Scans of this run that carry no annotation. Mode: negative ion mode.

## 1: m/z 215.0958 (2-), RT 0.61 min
61.9875 10
62.3179 8
84.1097 9
106.6220 10
122.8932 100
125.8722 60
138.3201 8
157.8627 23
166.9922 21
168.8866 9
182.3166 10
186.8972 94
194.9871 29
218.9314 21
238.2284 9

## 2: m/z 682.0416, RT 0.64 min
120.9088 25
213.0137 34
217.1522 100
226.1510 28
453.0344 78
471.8244 33
682.0439 60

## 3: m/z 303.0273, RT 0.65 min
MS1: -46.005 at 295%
60.9852 23
68.8932 10
216.9885 16
257.0212 100
282.9794 20

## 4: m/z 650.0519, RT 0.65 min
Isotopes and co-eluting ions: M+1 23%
55.9437 36
60.9819 41
302.1912 48
650.0449 100

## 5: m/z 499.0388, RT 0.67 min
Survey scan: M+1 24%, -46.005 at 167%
55.9411 14
58.0862 16
91.9805 23
181.8925 17
213.0157 22
299.2810 17
453.0320 100
484.2160 16

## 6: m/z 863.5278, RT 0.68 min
87.8850 38
94.8778 37
115.1527 34
213.0140 100
235.0898 41
299.3080 46
311.1012 39
446.8691 43
508.9078 46

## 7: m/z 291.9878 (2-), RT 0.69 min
217.3134 9
228.0252 100
291.9873 98

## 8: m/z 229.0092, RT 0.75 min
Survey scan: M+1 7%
229.0090 100

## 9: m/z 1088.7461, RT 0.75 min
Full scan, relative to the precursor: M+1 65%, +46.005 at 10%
101.0708 40
143.1180 54
144.1021 44
155.0818 66
157.1339 41
172.1079 47
186.1241 58
197.1285 100
347.1911 39
546.1292 37
766.3036 41
1088.7501 89

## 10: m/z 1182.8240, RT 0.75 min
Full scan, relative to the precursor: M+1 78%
197.1292 70
270.2479 48
302.1847 100
387.3600 51
389.2042 47
416.4967 47
742.5977 53
880.8885 55

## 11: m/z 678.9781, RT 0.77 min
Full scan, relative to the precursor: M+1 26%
57.9441 19
63.9286 20
166.9915 100
194.9845 24
557.4868 24
579.6243 23

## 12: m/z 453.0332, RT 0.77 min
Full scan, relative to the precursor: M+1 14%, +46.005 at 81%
60.9850 9
60.9880 12
143.0104 22
213.0135 45
239.0127 7
386.0736 7
453.0334 100

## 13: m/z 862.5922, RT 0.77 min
154.1692 25
213.0143 41
217.0410 100
793.2401 35

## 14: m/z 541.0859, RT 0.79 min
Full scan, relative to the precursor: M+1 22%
213.0141 77
230.0668 12
256.9126 10
298.8873 11
362.6758 12
368.2851 10
497.0956 100

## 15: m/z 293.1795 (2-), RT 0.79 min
60.9871 2
92.9946 2
96.9589 56
193.1588 3
217.2848 2
229.0282 6
293.1793 100
302.2414 3

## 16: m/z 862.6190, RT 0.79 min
88.0709 48
115.9544 42
126.1123 50
213.0142 100
218.9324 78
218.9518 56
223.9232 50
334.1489 48
340.1783 49
353.9666 50
431.0457 53
710.6462 53
808.2924 52

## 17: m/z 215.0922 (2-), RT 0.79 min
57.3994 15
58.6681 17
60.6305 16
61.9870 16
65.5325 17
69.4949 14
97.2699 16
122.8934 100
125.8723 64
126.5828 14
157.8619 30
166.9917 18
168.8857 21
180.4333 14
186.8967 100
194.9868 33
218.9194 16
218.9400 27

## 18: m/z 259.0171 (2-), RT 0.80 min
60.8121 3
115.4914 1
134.4752 1
143.0106 10
163.0164 2
192.9891 2
211.0152 2
213.0141 26
215.6738 5
218.9868 1
238.9887 1
239.0119 8
257.0048 1
259.0174 100

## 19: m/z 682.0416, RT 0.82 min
91.0912 16
142.8996 20
213.0152 32
217.1460 26
217.1700 49
237.2799 19
453.0360 100
682.0416 51

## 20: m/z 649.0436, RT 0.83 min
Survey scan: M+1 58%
60.9829 22
90.9389 16
106.8574 15
212.1101 14
435.0226 24
631.1763 14
632.2556 18
649.0444 100

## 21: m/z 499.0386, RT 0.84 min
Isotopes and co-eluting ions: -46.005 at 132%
60.9857 28
60.9887 30
100.9351 18
215.2736 26
254.2115 20
298.9258 19
301.2254 20
453.0313 100

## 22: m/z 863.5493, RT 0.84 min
60.9825 58
213.0139 100
458.3045 46
754.4745 39

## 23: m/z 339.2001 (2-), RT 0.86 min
60.9390 4
60.9421 6
68.0939 3
84.4225 4
183.0116 13
214.9519 28
339.2007 100

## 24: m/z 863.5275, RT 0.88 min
60.6916 38
62.2879 28
96.1905 29
142.3298 33
212.4440 38
213.0135 62
217.3224 100

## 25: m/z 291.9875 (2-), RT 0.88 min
217.3316 7
228.0248 97
291.9871 100

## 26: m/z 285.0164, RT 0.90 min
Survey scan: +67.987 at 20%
216.9888 11
244.9839 13
257.0214 100
261.1813 11
264.9893 20

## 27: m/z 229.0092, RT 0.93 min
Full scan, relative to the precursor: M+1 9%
229.0091 100

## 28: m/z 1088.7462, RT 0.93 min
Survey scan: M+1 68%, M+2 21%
143.1183 56
186.1242 38
197.1291 100
256.2034 37
368.6950 30
706.1458 39
1076.8359 35

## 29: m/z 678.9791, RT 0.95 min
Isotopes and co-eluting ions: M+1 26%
55.6360 18
60.8250 31
61.3923 24
61.4101 19
61.5465 23
111.5595 20
137.7799 20
166.9912 99
215.5839 100
391.4189 24
494.1721 21

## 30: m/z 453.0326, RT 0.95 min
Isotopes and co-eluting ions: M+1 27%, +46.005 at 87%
50.9562 9
52.9690 7
143.0104 33
162.8745 8
213.0141 62
217.0319 27
447.7609 10
453.0331 100

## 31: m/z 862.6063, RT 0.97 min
60.9013 20
213.0135 21
215.0936 100
216.0596 12
349.2072 11
464.6921 12

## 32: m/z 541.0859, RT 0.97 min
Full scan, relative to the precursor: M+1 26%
60.9012 20
213.0139 61
215.0677 20
215.0926 77
302.2321 14
311.3143 16
483.7243 11
497.0945 100

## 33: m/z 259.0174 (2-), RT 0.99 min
143.0105 10
163.0166 2
189.0171 1
192.9895 2
211.0154 3
213.0140 29
215.6732 6
231.0245 1
239.0135 6
259.0172 100

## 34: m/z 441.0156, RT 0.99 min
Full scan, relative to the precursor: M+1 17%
60.9865 10
96.9586 5
114.9988 5
204.2109 5
244.1930 5
361.9706 5
400.9901 5
441.0160 100

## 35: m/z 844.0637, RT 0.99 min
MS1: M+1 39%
60.9828 98
83.0829 58
109.9835 64
302.1879 100
311.8642 58
429.3424 77
669.7745 66

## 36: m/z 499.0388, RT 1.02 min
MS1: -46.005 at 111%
60.9869 56
143.1747 22
213.0140 27
213.1628 23
234.2113 21
277.8545 20
453.0310 100

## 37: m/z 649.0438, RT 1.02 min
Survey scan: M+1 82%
60.9877 24
86.0632 14
126.0725 12
649.0454 100

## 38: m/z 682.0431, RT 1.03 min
60.9826 64
60.9856 30
111.1208 24
128.1407 29
154.0720 27
205.8250 29
213.0141 53
238.9610 30
261.1926 29
332.0009 29
453.0324 100
676.2635 33
682.0380 39

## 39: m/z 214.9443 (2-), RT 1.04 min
56.7765 20
60.6993 26
61.9876 29
67.2024 18
70.5744 17
114.9947 19
122.8936 100
125.8725 50
153.1280 21
166.9922 48
186.8973 79
194.9874 63
217.1612 82

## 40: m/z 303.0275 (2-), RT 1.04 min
50.8266 9
51.0700 9
60.7299 11
65.9156 8
67.3241 9
130.2343 9
194.5464 8
212.8475 9
215.0691 9
216.6627 38
257.0217 100
282.9790 18

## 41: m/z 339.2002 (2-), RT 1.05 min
60.7278 6
61.8113 4
101.0394 3
102.9479 4
104.3098 3
118.7182 3
148.0704 3
183.0118 7
205.7801 3
216.6607 16
235.0924 3
339.2002 100
359.6369 3

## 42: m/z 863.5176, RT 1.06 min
60.9844 72
88.1257 34
213.0148 100
242.7322 36
278.8869 46
413.6943 46
702.7383 41

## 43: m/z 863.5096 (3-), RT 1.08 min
435.0187 100

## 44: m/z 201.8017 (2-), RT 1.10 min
141.8673 5
164.8354 100
166.8324 31
201.8016 79

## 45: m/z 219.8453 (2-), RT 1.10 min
112.9845 3
160.8416 9
161.8417 3
162.8385 57
201.8344 3
218.3399 2
219.8454 100

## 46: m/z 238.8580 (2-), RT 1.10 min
68.9947 20
112.9847 47
144.8710 100
238.8585 14

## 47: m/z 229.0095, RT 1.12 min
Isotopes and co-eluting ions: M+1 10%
229.0094 100

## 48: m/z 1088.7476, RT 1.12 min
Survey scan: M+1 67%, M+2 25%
105.9816 31
143.1183 60
186.1245 52
197.1292 100
199.8633 37
225.1616 35
256.2042 48
893.6167 52
1088.7383 66

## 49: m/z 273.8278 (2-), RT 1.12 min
68.9947 10
112.9847 24
144.8709 9
160.8416 5
179.8401 100
238.8584 5
273.8278 13

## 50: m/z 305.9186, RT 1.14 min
59.9625 46
68.9947 53
143.0459 76
200.1517 45
216.9452 100
216.9690 86
223.9420 49
302.1929 60

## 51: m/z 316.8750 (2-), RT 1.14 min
54.9139 29
60.7413 43
60.7445 28
60.9599 25
66.2707 23
69.8808 26
75.6975 24
86.0037 29
91.3404 26
105.4390 22
124.0063 42
203.9663 22
216.4500 100
266.9867 33

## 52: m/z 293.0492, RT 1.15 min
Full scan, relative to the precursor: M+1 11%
68.9946 40
96.9590 100
112.9845 82
193.1591 4
229.0280 6

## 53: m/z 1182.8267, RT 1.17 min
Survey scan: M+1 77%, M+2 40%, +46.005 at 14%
124.0062 98
197.1299 100
464.9814 82
508.3738 90

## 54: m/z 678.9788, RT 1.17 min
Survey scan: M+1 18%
105.0960 19
112.9848 26
166.9915 100
218.1138 64
273.8425 21

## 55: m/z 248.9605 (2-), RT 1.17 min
58.9903 11
68.9946 28
112.9845 97
152.9771 5
154.9729 100

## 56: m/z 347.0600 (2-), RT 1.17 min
54.0164 13
60.7316 13
60.7345 12
68.9945 54
75.2526 12
79.3795 11
84.9433 11
85.2194 11
89.8194 12
105.6103 12
112.9845 100
117.0971 11
179.5671 12
216.5509 29
216.5758 41
218.4917 14

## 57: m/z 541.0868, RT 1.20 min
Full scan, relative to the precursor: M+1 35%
112.9851 14
124.0059 15
146.8262 13
155.1817 15
195.0231 16
207.8726 15
213.0142 82
215.2339 100
302.1911 16
359.3008 13
459.3669 14
497.0952 87

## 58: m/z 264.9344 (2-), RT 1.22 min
68.9945 5
96.9590 100
112.9846 20
170.9473 7
217.7882 4
244.9843 5

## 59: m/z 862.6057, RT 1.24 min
144.9852 43
191.9565 44
213.0135 79
218.2611 100
261.9297 42
507.2728 39
687.1645 57
796.0947 38

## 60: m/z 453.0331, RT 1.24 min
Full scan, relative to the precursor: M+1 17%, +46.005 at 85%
142.1897 7
143.0105 29
213.0136 55
239.0117 11
453.0328 100

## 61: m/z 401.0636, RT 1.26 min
71.0126 18
73.9871 19
125.0230 22
133.8912 16
216.0053 100
257.0219 56
340.9957 19
341.0442 42
401.0645 55

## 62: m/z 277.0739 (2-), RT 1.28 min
71.0126 8
89.0232 18
113.0233 8
115.0198 50
157.0304 61
187.0413 90
217.0518 28
217.5761 6
256.9814 5
277.0736 100

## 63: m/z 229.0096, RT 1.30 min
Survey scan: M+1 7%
229.0094 100

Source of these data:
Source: Mus musculus
Mass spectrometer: Thermo Q Exactive HF-X Orbitrap
Strain: C57BL/6J
Material: liver
Genotype: p53 K316P mutant
Method: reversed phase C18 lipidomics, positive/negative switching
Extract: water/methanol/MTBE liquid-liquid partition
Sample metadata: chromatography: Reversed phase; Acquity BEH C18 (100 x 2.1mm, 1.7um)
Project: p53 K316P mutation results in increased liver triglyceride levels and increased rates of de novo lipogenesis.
